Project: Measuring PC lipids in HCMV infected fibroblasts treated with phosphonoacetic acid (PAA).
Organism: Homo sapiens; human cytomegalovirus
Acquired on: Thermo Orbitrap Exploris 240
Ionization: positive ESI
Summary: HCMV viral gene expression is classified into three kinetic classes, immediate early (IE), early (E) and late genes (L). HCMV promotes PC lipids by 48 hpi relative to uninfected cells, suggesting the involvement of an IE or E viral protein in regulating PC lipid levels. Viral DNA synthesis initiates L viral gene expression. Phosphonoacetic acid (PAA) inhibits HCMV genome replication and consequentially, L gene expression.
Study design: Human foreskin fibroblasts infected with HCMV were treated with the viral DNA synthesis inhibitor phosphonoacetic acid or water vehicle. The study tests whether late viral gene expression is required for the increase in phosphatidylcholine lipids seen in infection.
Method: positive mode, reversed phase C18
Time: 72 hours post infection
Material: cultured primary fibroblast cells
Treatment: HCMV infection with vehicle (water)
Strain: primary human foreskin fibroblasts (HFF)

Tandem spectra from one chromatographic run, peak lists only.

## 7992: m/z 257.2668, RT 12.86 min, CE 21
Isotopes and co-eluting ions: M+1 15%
257.2668:100 195.0125:2 196.0049:2 128.0246:1

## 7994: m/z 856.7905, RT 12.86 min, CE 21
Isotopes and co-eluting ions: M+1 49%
102.1277:100 856.8000:8 790.2729:7 180.9752:7 430.1624:6 494.0184:6

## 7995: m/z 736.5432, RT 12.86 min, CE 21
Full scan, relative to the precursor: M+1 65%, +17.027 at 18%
736.5419:100 663.4534:16 607.3901:12 551.3273:10 495.2644:4 202.0901:3 576.6464:3 114.8585:3 492.2285:3 475.2592:3 403.6895:3 347.1378:3 276.1046:2 232.8004:2 101.9040:2

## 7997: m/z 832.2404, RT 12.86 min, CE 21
832.2382:100 355.0696:65 299.0621:20 239.0953:17 221.0843:16 281.0523:12 359.0293:12 429.0899:10 415.0368:9 225.0440:9 720.3037:7 202.0668:7 362.2905:6 136.9125:6 300.8561:6 205.2084:5 265.0838:5

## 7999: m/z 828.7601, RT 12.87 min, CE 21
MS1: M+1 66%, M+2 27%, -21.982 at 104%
97.9456:100 325.0081:96 198.9453:92 131.0065:82

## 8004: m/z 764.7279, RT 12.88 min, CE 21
102.1277:100 103.1311:2

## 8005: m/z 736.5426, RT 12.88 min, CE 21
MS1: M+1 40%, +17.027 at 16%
664.4584:100 608.3928:76 582.9413:47 377.9924:47 696.6489:43

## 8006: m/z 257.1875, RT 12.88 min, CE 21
257.1875:100 195.0130:4 196.0055:1 231.8442:1 163.0211:1 181.2269:1 77.9348:1

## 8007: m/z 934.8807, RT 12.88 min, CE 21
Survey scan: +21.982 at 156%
934.8846:100 102.1277:30 485.9300:14 167.9795:13 444.0053:11 191.9812:11

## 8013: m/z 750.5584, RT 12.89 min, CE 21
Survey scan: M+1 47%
88.1120:100 750.5583:55

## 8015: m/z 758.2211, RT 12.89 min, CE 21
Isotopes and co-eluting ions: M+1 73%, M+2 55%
758.2213:100 299.0621:25 415.0368:16 281.0515:14 429.0883:13 359.0276:12 503.1074:11 355.0695:10 149.0447:9 221.0838:8 341.0187:8 184.0734:7 239.0947:7 225.0431:7 344.9787:4 326.9666:3 295.1040:3 167.0554:3 285.7210:3 103.1076:3 281.2526:2

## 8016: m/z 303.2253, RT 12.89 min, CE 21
102.1276:100 88.1119:11 129.1689:7 84.9204:7

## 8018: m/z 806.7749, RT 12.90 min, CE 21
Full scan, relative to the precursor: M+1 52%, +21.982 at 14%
102.1277:100 806.7823:11 414.2710:10 85.1013:9 415.2718:8

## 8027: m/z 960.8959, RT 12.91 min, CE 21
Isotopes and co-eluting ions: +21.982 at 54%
960.9015:100 102.1279:32 279.2081:13 423.0721:13 439.9027:13 819.7457:13 379.3846:12 115.0875:12 145.9102:12 680.4067:12 423.1162:11 686.7415:10

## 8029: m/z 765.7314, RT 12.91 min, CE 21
102.1276:100 103.1310:13

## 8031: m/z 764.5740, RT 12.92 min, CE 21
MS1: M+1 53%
102.1277:100 764.5746:37

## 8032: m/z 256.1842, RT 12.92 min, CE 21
256.1841:100 194.0093:5 125.1072:1 88.0757:1 102.0913:1

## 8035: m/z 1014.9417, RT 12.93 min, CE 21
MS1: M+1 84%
1014.9432:100 955.3448:21 282.9800:18 275.3381:18 825.6815:17 852.6155:17 844.9694:17 827.1797:16

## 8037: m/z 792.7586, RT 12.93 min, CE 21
88.1121:100 121.1614:19 269.0515:19 120.0227:19

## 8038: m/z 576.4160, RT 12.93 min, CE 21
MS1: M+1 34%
88.1121:100 102.1276:77 576.4179:55 128.9814:14 408.2550:14

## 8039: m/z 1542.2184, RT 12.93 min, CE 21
979.6623:100 656.5135:97 1064.8710:96 1534.5688:92 1286.5973:82 825.4214:81 481.2374:78 550.2493:75 175.7767:74 252.6247:72 187.9046:72

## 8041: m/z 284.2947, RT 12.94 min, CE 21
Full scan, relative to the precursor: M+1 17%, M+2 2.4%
284.2946:100 284.0556:1

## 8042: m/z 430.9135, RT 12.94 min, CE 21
158.9641:100 430.9135:14 64.9775:9 60.0809:7 98.9841:6 79.1055:3 350.3980:3 409.0919:3 359.0748:3 183.0824:3 147.9895:3 71.9617:3 169.0140:2 189.9276:2 289.9050:2

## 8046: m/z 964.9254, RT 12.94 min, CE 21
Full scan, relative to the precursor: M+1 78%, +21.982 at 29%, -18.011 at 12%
102.1277:100 964.9278:55 293.0127:2 401.4405:2 221.1672:2

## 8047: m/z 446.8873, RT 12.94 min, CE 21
174.9377:100 149.0236:76 122.0483:40 149.1004:37 361.0258:37 71.0855:36 73.9030:34 182.8292:34 360.1635:32 69.0271:32 85.1011:31

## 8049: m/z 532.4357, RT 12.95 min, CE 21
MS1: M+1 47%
142.1226:100 480.7661:32 317.8196:30 68.0702:28 133.9010:26 104.0483:25 62.0879:24

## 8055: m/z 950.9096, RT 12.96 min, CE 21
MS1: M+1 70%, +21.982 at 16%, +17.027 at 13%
950.9145:100 136.7429:7 108.5071:6 189.4405:5 176.9031:5

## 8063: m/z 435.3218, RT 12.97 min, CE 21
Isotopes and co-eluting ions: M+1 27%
435.3257:100 67.9162:44 99.0693:41 66.9768:36

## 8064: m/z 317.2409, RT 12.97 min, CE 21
102.1276:100 61.8846:10 194.1470:9 310.8057:9 168.8950:8

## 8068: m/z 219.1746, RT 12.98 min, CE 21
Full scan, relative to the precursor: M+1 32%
219.1742:100 212.9196:2 177.0910:2 59.0744:2
